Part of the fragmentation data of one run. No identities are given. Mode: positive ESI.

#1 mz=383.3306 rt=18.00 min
81.074:13 85.066:13 95.085:18 107.089:22 109.102:64 119.087:34 119.104:12 121.103:15 123.119:24 133.105:28 135.120:38 145.104:17 147.120:57 149.137:47 151.114:13 159.125:19 161.136:100 163.151:45 165.129:15 173.139:20 175.152:53 177.170:42 179.182:14 187.151:28 189.167:51 191.183:56 193.161:13 201.169:33 203.185:96 204.189:18 205.199:26 215.188:26 217.202:19 241.201:24 339.322:12 365.329:92

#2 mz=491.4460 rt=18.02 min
81.072:13 83.088:11 85.067:8 95.088:23 97.103:21 99.082:16 105.073:7 109.104:33 111.119:15 121.103:18 123.119:16 125.136:10 135.119:17 137.136:16 139.115:19 147.120:13 149.062:12 149.136:14 153.131:7 161.136:11 163.152:14 167.074:13 213.187:7 289.294:9 307.307:63 308.309:9 325.317:100 326.321:12 347.339:12 413.423:27 431.433:89 432.436:18 449.444:21 473.446:91 474.450:19 475.410:9

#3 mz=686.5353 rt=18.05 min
109.103:5 191.183:10 203.185:6 205.199:4 217.199:5 229.200:5 325.297:19 407.375:41 408.379:8 441.383:100 442.386:18

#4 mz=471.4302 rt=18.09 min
73.966:19 91.055:24 95.085:69 97.007:23 111.120:35 121.107:40 123.054:22 133.104:19 135.120:32 139.117:19 143.108:21 149.098:19 161.151:20 169.201:25 179.106:20 181.195:23 205.158:21 207.141:20 220.240:19 225.230:25 227.184:26 229.173:22 235.152:19 259.249:23 283.298:20 351.279:23 376.410:20 393.417:45 394.415:28 413.389:19 435.352:47 436.494:22 437.344:20 437.388:24 453.340:100 454.451:24

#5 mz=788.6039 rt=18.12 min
81.072:5 135.121:6 147.119:4 157.106:5 317.291:19 393.360:19 394.362:4 395.375:79 396.378:13 411.370:100 412.372:19

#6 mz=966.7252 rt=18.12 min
81.071:51 85.066:33 85.102:32 95.089:83 107.048:32 107.088:61 109.066:56 109.103:65 113.059:32 119.087:39 131.087:59 133.104:53 135.119:86 145.104:58 147.123:52 149.136:41 151.114:45 157.105:59 159.120:73 163.118:48 187.149:40 195.145:32 205.127:32 239.245:52 257.200:37 259.211:86 261.231:100 273.190:89 275.206:37 277.221:58 313.278:91 467.384:61 477.406:35 479.388:56 507.411:91 573.498:77

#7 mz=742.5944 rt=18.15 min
95.086:7 97.070:4 109.107:5 123.117:4 133.108:4 147.121:5 149.135:7 159.121:4 189.167:4 191.182:14 201.169:6 203.184:17 205.199:9 215.184:5 217.203:5 229.197:10 241.203:5 253.197:4 267.204:4 325.298:16 365.324:5 383.338:4 407.375:30 423.381:7 441.384:100 442.388:16 471.389:4 742.592:6

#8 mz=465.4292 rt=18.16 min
81.072:8 85.105:4 95.088:12 97.103:5 109.103:15 111.117:4 121.104:4 123.118:9 125.134:4 141.130:34 151.152:6 153.130:5 169.164:7 193.198:5 279.273:7 297.286:7 387.411:15 388.409:4 405.420:100 406.421:18 423.429:39 424.435:5

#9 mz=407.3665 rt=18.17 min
81.072:22 97.103:13 109.104:41 121.103:26 123.120:21 135.121:15 137.135:17 147.120:45 149.136:31 159.119:10 161.137:25 163.148:12 175.155:13 177.165:24 187.150:21 189.166:27 191.183:37 199.151:22 201.169:14 203.190:77 204.191:17 205.199:28 215.185:19 217.200:37 227.187:12 229.199:100 231.215:13 241.198:21 255.208:20 257.233:12 269.235:28 271.248:17 283.247:22 297.260:11 325.293:16 351.309:20

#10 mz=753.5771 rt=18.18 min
95.088:26 97.104:22 123.079:21 137.134:24 149.098:24 149.144:20 175.149:23 183.125:23 187.151:50 189.170:41 197.133:20 203.185:21 213.170:23 229.202:57 241.194:29 255.212:28 277.184:65 297.261:22 313.176:22 335.300:21 352.327:100 353.331:57 365.341:20 382.355:22 383.352:22 407.377:33 411.396:19 441.381:24 592.518:39 593.532:28 607.541:29 610.542:31 611.535:28 701.641:21 716.643:27 734.662:27

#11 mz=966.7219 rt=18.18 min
79.054:21 81.072:47 83.088:23 93.072:32 95.089:31 99.083:25 105.071:22 107.089:21 109.102:42 119.086:23 121.103:23 125.099:31 133.104:43 135.120:52 137.132:21 145.105:42 147.120:34 149.135:23 159.120:21 161.137:24 163.150:20 173.138:21 195.143:19 239.244:25 245.194:24 261.225:100 273.194:33 275.213:20 277.225:31 291.205:20 313.283:85 467.384:53 479.383:36 507.421:40 529.402:40 573.501:37

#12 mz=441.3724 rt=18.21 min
95.087:33 105.074:18 107.088:35 109.103:75 119.089:18 121.103:46 123.120:25 133.104:44 135.121:66 137.135:27 147.120:44 149.135:57 159.120:45 161.136:54 162.139:16 163.151:24 173.139:21 175.153:28 177.167:25 187.150:19 189.167:42 191.184:100 201.170:31 203.184:89 205.199:46 215.185:17 217.201:46 229.196:15 241.197:16 243.219:25 297.267:17 299.279:20 325.297:73 407.375:61 423.374:23 423.424:16

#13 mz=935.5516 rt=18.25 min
95.086:6 133.117:5 163.149:9 191.109:5 229.202:6 313.285:6 441.393:5 442.371:5 460.237:11 515.258:16 519.258:25 520.266:60 521.257:11 548.205:5 548.292:19 575.281:33 576.278:16 593.287:14 594.282:8 605.293:12 606.303:100 607.233:14 607.300:29 608.252:5 608.280:5 634.288:5 635.303:8 661.320:8 674.321:5 690.324:11 706.333:9 707.320:85 708.330:27 887.569:5 901.580:7 917.560:14

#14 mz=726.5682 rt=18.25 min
95.088:20 107.088:13 109.104:18 111.083:11 121.103:14 123.120:17 133.104:12 135.119:21 137.135:10 139.115:8 147.120:16 149.136:21 161.137:16 163.151:18 173.138:11 175.152:23 177.168:13 187.152:12 189.169:18 191.185:21 201.169:9 203.184:37 205.201:18 215.185:10 217.201:23 243.215:8 297.263:7 299.279:10 325.295:9 339.313:8 379.344:14 397.353:10 421.392:24 437.388:9 455.398:100 456.403:20

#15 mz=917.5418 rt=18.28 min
529.231:9 589.258:100 590.260:15 674.299:7 675.294:22 676.303:5 883.547:5 899.554:10

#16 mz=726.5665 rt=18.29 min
95.088:10 107.088:6 109.104:13 111.082:12 119.088:5 121.104:10 123.120:11 133.105:10 135.120:12 137.135:6 139.115:7 147.121:8 149.136:18 159.120:5 161.136:12 163.151:9 173.137:11 175.152:22 177.168:6 187.153:8 189.169:9 191.184:18 203.185:22 205.200:22 215.185:6 217.200:14 229.200:6 272.192:7 299.281:7 325.297:6 339.312:7 379.345:14 397.354:12 421.392:22 455.400:100 456.402:21

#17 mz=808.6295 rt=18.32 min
93.073:17 95.088:10 105.071:7 121.106:8 125.100:9 135.119:7 139.114:9 149.101:9 149.143:6 151.113:8 163.153:9 171.119:6 173.137:6 241.154:12 241.200:7 243.216:15 259.212:16 261.225:86 262.231:6 277.222:45 313.274:7 333.243:6 479.385:100 480.388:13 481.394:6 499.344:6 501.369:68 502.372:11 517.365:76 518.372:21 573.494:6 589.499:16 590.505:12 739.598:31 740.593:7 757.616:10

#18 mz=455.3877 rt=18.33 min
95.086:24 107.087:11 109.103:41 119.088:13 121.103:18 123.119:31 125.098:46 127.115:13 133.105:10 135.120:30 137.136:18 147.120:28 149.135:50 159.121:9 161.135:19 163.152:28 173.137:17 175.152:26 189.167:14 191.183:39 201.167:16 203.186:39 205.200:53 215.187:21 217.199:46 219.181:18 219.216:24 229.201:15 231.216:19 233.197:12 243.216:10 315.278:10 355.307:10 421.392:67 437.431:14 439.403:100

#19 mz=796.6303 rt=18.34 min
81.074:6 95.087:7 109.103:17 133.103:6 135.120:7 139.115:11 149.136:7 151.119:7 155.110:10 161.134:7 163.152:6 173.123:13 229.150:11 239.243:8 243.214:10 259.210:10 261.226:38 277.223:61 278.232:8 313.275:8 321.213:9 467.383:100 467.454:8 468.388:21 489.370:46 490.367:7 493.399:28 494.401:7 505.362:71 506.366:17 573.503:12 589.494:39 590.500:6 727.605:10 745.617:11 796.640:39

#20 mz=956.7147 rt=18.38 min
79.056:93 81.071:55 91.059:55 91.062:64 93.073:55 95.087:62 105.071:72 107.088:72 109.101:93 117.075:39 119.091:65 121.103:83 133.104:81 135.119:91 137.099:53 139.115:60 145.102:100 147.120:74 149.136:81 157.118:40 159.121:81 163.151:53 173.138:51 199.147:43 241.206:42 257.199:43 259.209:75 261.227:68 275.206:77 277.222:47 335.265:67 545.413:35 593.467:81 595.492:42 609.473:89 956.715:80

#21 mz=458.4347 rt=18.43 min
95.087:15 109.104:15 121.104:8 123.119:16 135.120:10 137.136:9 149.136:17 151.153:5 161.136:7 163.152:28 175.153:6 177.168:15 179.146:6 187.154:4 189.168:15 191.184:100 192.188:10 203.185:20 205.199:9 207.178:7 217.201:9 219.215:20 220.220:7 231.216:8 233.234:16 299.282:7 339.312:4 423.408:68 424.409:13 440.407:9 441.418:42 442.421:8

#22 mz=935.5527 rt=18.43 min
606.293:4 607.263:7 619.260:5 634.292:34 635.300:100 635.392:5 635.404:5 636.303:19 638.283:8 651.296:14 652.297:7 917.568:8

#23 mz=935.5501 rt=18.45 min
593.291:5 607.282:6 619.259:5 634.289:25 635.299:100 636.303:18 638.285:6 651.293:7 652.298:8 916.542:4 917.585:8

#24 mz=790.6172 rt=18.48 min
133.104:5 135.121:4 145.105:5 157.106:5 159.121:4 299.281:4 317.289:16 393.362:20 394.367:4 395.376:65 396.381:12 411.371:100 412.376:20

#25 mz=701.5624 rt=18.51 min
95.088:12 107.088:9 109.104:12 119.089:8 121.104:15 133.103:10 135.119:12 147.120:11 149.136:13 161.136:16 175.151:15 187.151:9 189.169:15 191.185:13 203.185:17 205.200:12 215.186:8 217.200:7 229.199:16 297.263:18 299.278:10 325.296:18 326.298:10 407.377:42 408.380:30 421.363:8 421.393:9 422.393:7 437.352:21 437.424:45 439.367:8 441.382:100 442.387:67 455.360:23 455.398:16 456.399:7

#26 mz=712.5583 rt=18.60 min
95.088:18 109.103:28 121.103:17 123.119:25 133.102:10 135.120:10 147.119:12 149.135:24 159.121:12 161.138:14 163.152:19 173.138:11 175.152:12 177.169:12 187.155:12 189.169:13 191.184:30 201.170:11 203.184:40 204.188:11 205.200:29 215.182:11 217.200:23 229.202:10 299.281:11 325.299:19 365.330:15 383.339:41 407.377:24 421.392:20 422.396:56 423.404:47 439.403:16 440.408:25 441.383:100 442.388:16

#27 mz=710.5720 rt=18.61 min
95.088:8 109.104:10 121.104:6 123.120:11 135.120:6 137.136:5 139.116:6 149.136:10 159.121:9 161.137:8 163.153:5 189.168:5 191.184:9 201.168:4 203.185:14 205.200:16 215.184:10 217.200:14 229.200:19 231.216:5 235.176:4 241.201:8 243.216:5 272.192:4 297.265:6 299.281:7 325.297:9 339.312:7 421.392:100 422.395:22 439.403:57 440.408:10 675.553:5

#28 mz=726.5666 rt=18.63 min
95.088:40 107.088:22 109.104:39 121.103:25 123.120:28 133.105:17 135.120:28 137.135:21 141.057:16 147.121:30 149.136:52 159.122:16 161.136:35 163.151:31 173.137:20 175.153:36 177.168:16 187.152:19 189.168:25 191.148:15 191.185:44 201.170:16 203.184:42 205.200:56 215.184:24 217.200:43 229.201:25 231.217:14 297.266:17 299.279:13 339.311:13 395.379:14 397.354:12 421.393:49 455.397:100 456.402:22

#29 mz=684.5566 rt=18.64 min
81.036:7 95.086:8 107.088:6 109.104:11 121.103:7 123.119:11 135.119:6 137.136:6 147.120:7 149.136:12 159.121:9 163.151:8 175.150:7 177.167:5 189.167:8 191.183:18 203.184:20 205.200:24 209.160:5 215.185:20 217.201:20 229.201:12 231.216:7 239.061:31 255.216:6 257.072:6 295.128:12 299.281:6 313.138:21 339.309:5 381.359:9 421.392:100 422.397:17 425.264:12 439.404:36 440.406:7

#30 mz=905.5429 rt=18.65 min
71.051:5 95.087:9 144.083:4 167.111:5 203.189:6 217.201:8 237.166:5 258.884:5 316.252:4 442.392:5 462.217:12 494.200:4 494.249:9 517.229:12 521.227:15 522.234:48 577.261:23 578.273:10 595.267:4 595.309:5 601.471:4 608.277:100 609.272:9 637.284:7 887.547:6 888.564:11 902.963:5

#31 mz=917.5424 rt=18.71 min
474.220:8 501.215:5 506.243:14 519.217:5 529.231:11 533.231:11 534.240:63 535.241:15 560.255:5 561.254:5 562.273:6 563.274:5 588.250:5 589.260:47 590.257:10 606.269:6 606.278:5 607.277:15 619.269:12 620.277:100 620.351:8 621.279:33 649.279:7 899.552:14 900.565:16 901.556:5

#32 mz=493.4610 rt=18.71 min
81.073:53 83.088:63 85.106:16 95.088:96 97.103:100 99.083:24 109.104:48 111.119:99 113.098:21 121.103:38 123.119:69 125.136:50 135.121:27 137.136:38 139.150:20 141.130:28 149.136:21 151.151:19 165.168:21 167.185:15 181.202:12 289.300:40 307.307:33 317.328:42 335.338:25 367.329:37 369.344:15 395.361:27 397.384:13 415.446:14 432.439:14 433.448:38 450.442:15 475.414:41 475.463:23 476.415:24

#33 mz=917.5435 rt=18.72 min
474.218:9 506.246:8 529.236:11 533.231:14 534.238:50 535.241:8 561.269:6 562.269:9 589.260:40 590.261:7 607.268:13 619.270:6 620.279:100 621.283:23 649.282:9 899.549:10 900.562:15

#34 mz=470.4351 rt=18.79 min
95.086:6 109.103:14 123.121:7 125.099:50 127.114:9 133.105:4 137.136:8 149.136:7 161.135:4 163.152:12 175.153:4 177.169:7 189.167:5 191.184:7 203.184:11 219.177:12 219.214:6 221.193:5 231.217:8 233.229:10 245.233:5 297.265:5 313.258:4 315.274:8 355.309:5 397.356:6 435.409:33 435.469:8 436.410:6 453.419:100 453.469:9 454.423:23

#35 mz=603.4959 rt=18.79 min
145.031:11 177.059:100 178.063:5 195.070:35

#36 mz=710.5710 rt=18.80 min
95.088:10 109.102:10 123.119:11 135.119:8 137.135:7 139.114:6 147.119:6 149.136:12 159.120:6 161.136:5 163.151:7 177.168:6 189.168:5 191.183:23 201.169:5 203.184:23 205.199:27 215.184:22 217.199:24 219.216:5 229.201:11 231.216:8 233.193:4 243.216:4 257.232:4 297.261:5 299.276:4 325.295:6 339.312:5 381.358:12 421.393:100 422.396:25 423.405:8 437.349:4 439.403:48 440.404:11

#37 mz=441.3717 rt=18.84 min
93.073:13 95.087:38 105.072:18 107.086:23 109.103:39 119.088:20 121.105:42 123.119:27 133.102:22 135.119:44 137.137:13 147.119:43 149.135:52 159.119:22 161.135:46 163.150:28 173.136:26 175.149:18 177.170:14 187.151:19 189.167:35 191.183:100 192.184:12 201.165:24 203.184:88 204.184:15 205.198:36 215.184:17 217.200:27 227.186:15 231.212:12 243.220:13 325.295:54 407.377:52 423.366:24 423.405:25

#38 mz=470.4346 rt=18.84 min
95.087:9 97.102:5 107.087:5 109.104:17 111.118:5 123.120:8 125.098:42 125.121:4 127.114:9 135.119:4 137.136:7 147.119:5 149.133:4 163.152:8 175.153:5 177.168:7 189.169:8 191.181:4 203.184:13 205.199:4 207.179:5 215.179:5 219.179:14 219.214:5 233.230:10 245.231:5 315.275:6 397.362:6 435.409:34 435.464:12 436.405:6 453.419:100 453.469:16 454.420:22

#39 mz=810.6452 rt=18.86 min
107.089:4 109.104:4 121.104:8 123.119:4 139.114:4 149.100:4 241.149:9 245.230:10 263.241:22 279.237:9 313.287:5 377.244:6 479.381:72 480.381:14 503.383:100 504.386:16 519.381:34 520.383:6 575.514:11 591.505:6 633.485:5 759.627:8

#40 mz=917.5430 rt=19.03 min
279.235:5 474.226:4 529.225:6 533.220:13 534.231:32 535.234:4 561.263:16 562.263:9 589.253:100 590.257:28 607.252:6 617.522:8 618.529:5 619.259:4 620.270:92 621.277:23 649.270:5 675.304:6 883.556:4 899.541:5 900.547:7

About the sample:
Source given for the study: eudicotyledons
Acquired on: Maxis II q-TOF
Preparation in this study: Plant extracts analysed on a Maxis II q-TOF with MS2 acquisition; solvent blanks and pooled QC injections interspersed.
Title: Various plant parts
